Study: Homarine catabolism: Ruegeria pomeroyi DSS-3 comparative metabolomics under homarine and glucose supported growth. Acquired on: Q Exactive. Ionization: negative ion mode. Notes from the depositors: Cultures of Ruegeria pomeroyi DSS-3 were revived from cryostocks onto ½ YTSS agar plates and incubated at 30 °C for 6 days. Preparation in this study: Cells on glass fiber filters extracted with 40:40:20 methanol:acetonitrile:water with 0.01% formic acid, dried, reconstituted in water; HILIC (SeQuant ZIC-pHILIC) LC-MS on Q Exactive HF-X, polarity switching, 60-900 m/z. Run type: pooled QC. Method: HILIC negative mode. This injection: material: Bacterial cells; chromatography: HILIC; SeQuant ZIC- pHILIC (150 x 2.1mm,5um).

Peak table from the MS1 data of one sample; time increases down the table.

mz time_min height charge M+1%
80.964 24.65 8.1e5 - -
72.008 24.65 4.7e5 - -
94.029 24.65 4.2e5 - -
124.050 24.69 5.4e5 - -
81.045 24.70 5.2e5 - -
80.964 24.71 6.6e5 - -
110.035 24.72 6.6e5 - -
94.029 24.73 4.0e5 - -
81.045 24.74 5.6e5 - -
97.039 24.74 9.1e5 - -
121.040 24.74 8.6e5 - -
120.019 24.74 4.1e5 1 6
80.964 24.75 7.0e5 - -
84.008 24.75 4.9e5 - -
80.964 24.79 7.5e5 - -
110.023 24.79 3.9e5 - -
90.970 24.82 7.6e5 - -
119.024 24.82 7.2e5 - -
94.992 24.82 5.2e5 - -
80.964 24.85 7.0e5 - -
66.008 24.87 1.1e6 - -
108.019 24.87 1.0e6 - -
123.019 24.87 6.2e5 - -
68.013 24.87 5.0e6 - -
111.019 24.87 1.5e6 - -
113.034 24.87 1.1e6 - -
110.023 24.87 4.4e5 - -
120.019 24.87 3.9e5 - -
98.023 24.87 2.6e6 - -
107.024 24.87 1.8e6 - -
97.039 24.87 8.7e5 - -
90.970 24.87 7.9e5 - -
124.050 24.87 5.7e5 - -
123.055 24.87 4.0e5 - -
81.045 24.89 5.5e5 1 7
99.019 24.89 1.5e6 - -
121.040 24.89 8.6e5 - -
112.984 24.89 4.1e5 - -
76.003 24.89 4.1e5 - -
119.024 24.90 7.5e5 - -
123.019 24.90 6.6e5 - -
138.030 24.90 5.8e5 - -
94.029 24.91 4.2e5 - -
86.023 24.92 1.9e6 1 4
97.039 24.92 9.5e5 - -
72.992 24.92 8.6e5 - -
80.964 24.92 7.8e5 - -
94.992 24.92 5.8e5 - -
90.970 24.93 7.4e5 - -
81.045 24.94 5.4e5 - -
108.019 24.94 9.3e5 - -
105.045 24.94 4.9e5 - -
97.039 24.95 8.3e5 - -
111.019 24.98 4.2e5 - -
